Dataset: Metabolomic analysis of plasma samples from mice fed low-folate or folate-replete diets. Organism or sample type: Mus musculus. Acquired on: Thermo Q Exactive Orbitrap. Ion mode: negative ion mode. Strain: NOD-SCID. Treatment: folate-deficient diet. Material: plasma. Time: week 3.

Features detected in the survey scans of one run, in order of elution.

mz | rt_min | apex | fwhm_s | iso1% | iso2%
309.993 | 11.36 | 5.3e4 | 14 | - | -
465.948 | 11.36 | 4.6e4 | 12 | - | -
274.907 | 11.36 | 3.6e4 | 65 | - | -
294.084 | 11.38 | 4.2e4 | 24 | - | -
326.975 | 11.38 | 3.2e4 | 11 | - | -
238.008 | 11.38 | 3.1e4 | 14 | - | -
189.052 | 11.40 | 8.8e4 | 12 | - | -
135.025 | 11.40 | 6.4e4 | 14 | - | -
356.100 | 11.40 | 5.5e4 | 9 | - | -
317.100 | 11.40 | 5.1e4 | 12 | - | -
198.865 | 11.40 | 3.8e4 | 203 | - | -
438.848 | 11.40 | 3.7e4 | 56 | - | -
176.020 | 11.42 | 9.1e4 | 9 | - | -
229.072 | 11.42 | 3.6e4 | 69 | - | -
181.015 | 11.42 | 3.1e4 | 15 | - | -
104.035 | 11.44 | 5.6e4 | 11 | - | -
338.074 | 11.44 | 5.0e4 | 13 | - | -
403.148 | 11.44 | 3.2e4 | 12 | - | -
231.088 | 11.46 | 3.9e4 | 21 | - | -
203.020 | 11.46 | 3.7e4 | 17 | - | -
225.008 | 11.48 | 6.5e4 | 15 | - | -
282.994 | 11.48 | 3.7e4 | 12 | - | -
259.023 | 11.50 | 3.2e5 | 11 | 6 | -
201.136 | 11.50 | 8.1e4 | 15 | - | -
132.031 | 11.50 | 6.3e4 | 13 | - | -
213.008 | 11.50 | 5.0e4 | 14 | - | -
337.001 | 11.50 | 3.4e4 | 8 | - | -
179.020 | 11.52 | 2.7e5 | 13 | - | -
238.109 | 11.52 | 1.0e5 | 70 | - | -
154.999 | 11.56 | 2.5e5 | 9 | - | -
554.139 | 11.56 | 8.8e4 | 12 | - | -
523.058 | 11.56 | 4.7e4 | 11 | - | -
545.041 | 11.56 | 4.3e4 | 11 | - | -
246.062 | 11.56 | 4.1e4 | 12 | - | -
589.006 | 11.56 | 4.1e4 | 7 | - | -
175.036 | 11.56 | 4.0e4 | 11 | - | -
241.013 | 11.56 | 3.7e4 | 12 | - | -
450.067 | 11.56 | 3.6e4 | 12 | 37 | -
304.062 | 11.56 | 3.5e4 | 13 | - | -
360.972 | 11.56 | 3.5e4 | 11 | - | -
125.900 | 11.58 | 2.7e5 | 82 | - | -
285.073 | 11.58 | 1.8e5 | 9 | - | -
447.064 | 11.58 | 1.7e5 | 12 | 17 | -
203.057 | 11.58 | 9.3e4 | 13 | - | -
432.093 | 11.58 | 9.0e4 | 11 | - | -
469.046 | 11.58 | 7.0e4 | 12 | - | -
217.072 | 11.58 | 5.5e4 | 55 | - | -
184.986 | 11.59 | 1.0e5 | 21 | - | -
887.567 | 11.61 | 1.3e5 | 86 | 38 | -
360.870 | 11.61 | 4.4e4 | 62 | - | -
185.046 | 11.61 | 3.7e4 | 15 | - | -
281.052 | 11.61 | 3.1e4 | 21 | - | -
275.089 | 11.63 | 1.4e5 | 10 | - | -
90.019 | 11.63 | 4.2e4 | 15 | - | -
861.556 | 11.63 | 3.7e4 | 89 | - | -
411.091 | 11.63 | 3.1e4 | 55 | - | -
213.986 | 11.65 | 6.0e4 | 12 | - | -
286.912 | 11.65 | 5.5e4 | 51 | - | -
311.063 | 11.65 | 3.2e4 | 34 | - | -
237.125 | 11.67 | 3.2e5 | 68 | - | -
302.148 | 11.67 | 1.8e5 | 11 | - | -
208.935 | 11.67 | 1.3e5 | 52 | - | -
390.042 | 11.67 | 4.2e4 | 12 | - | -
274.141 | 11.69 | 3.3e5 | 11 | 12 | -
381.204 | 11.69 | 3.8e4 | 57 | - | -
296.123 | 11.71 | 4.2e4 | 12 | - | -
256.896 | 11.73 | 6.0e4 | 75 | - | -
163.074 | 11.73 | 3.5e4 | 62 | - | -
351.058 | 11.75 | 1.6e5 | 12 | 16 | -
209.031 | 11.75 | 8.4e4 | 17 | - | -
271.058 | 11.75 | 3.5e4 | 11 | - | -
118.999 | 11.77 | 1.1e5 | 11 | - | -
408.939 | 11.77 | 3.1e4 | 11 | - | -
252.983 | 11.79 | 3.0e5 | 11 | - | -
251.987 | 11.79 | 8.3e4 | 11 | - | -
260.125 | 11.79 | 7.5e4 | 11 | - | -
289.068 | 11.79 | 5.6e4 | 10 | - | -
330.961 | 11.81 | 1.2e5 | 12 | - | -
236.922 | 11.81 | 4.9e4 | 58 | - | -
238.128 | 11.81 | 4.6e4 | 70 | - | -
258.904 | 11.81 | 3.3e4 | 65 | - | -
170.992 | 11.81 | 3.1e4 | 12 | - | -
165.092 | 11.83 | 7.1e4 | 77 | - | -
190.036 | 11.83 | 3.6e4 | 10 | - | -
134.961 | 11.83 | 3.5e4 | 44 | - | -
355.068 | 11.83 | 3.5e4 | 11 | - | -
210.992 | 11.83 | 3.4e4 | 20 | - | -
235.122 | 11.83 | 3.3e4 | 50 | - | -
146.046 | 11.85 | 1.1e5 | 11 | - | -
210.932 | 11.85 | 5.6e4 | 46 | - | -
370.870 | 11.85 | 4.9e4 | 46 | - | -
292.892 | 11.87 | 2.2e5 | 44 | - | -
221.155 | 11.87 | 4.1e4 | 63 | - | -
335.903 | 11.93 | 4.8e4 | 59 | - | -
320.896 | 11.95 | 4.2e4 | 33 | - | -
313.932 | 11.95 | 3.1e4 | 51 | - | -
205.036 | 11.97 | 2.2e5 | 17 | 8 | -
280.903 | 11.97 | 5.7e4 | 42 | - | -
136.008 | 11.97 | 5.6e4 | 13 | - | -
220.937 | 11.97 | 4.9e4 | 43 | - | -
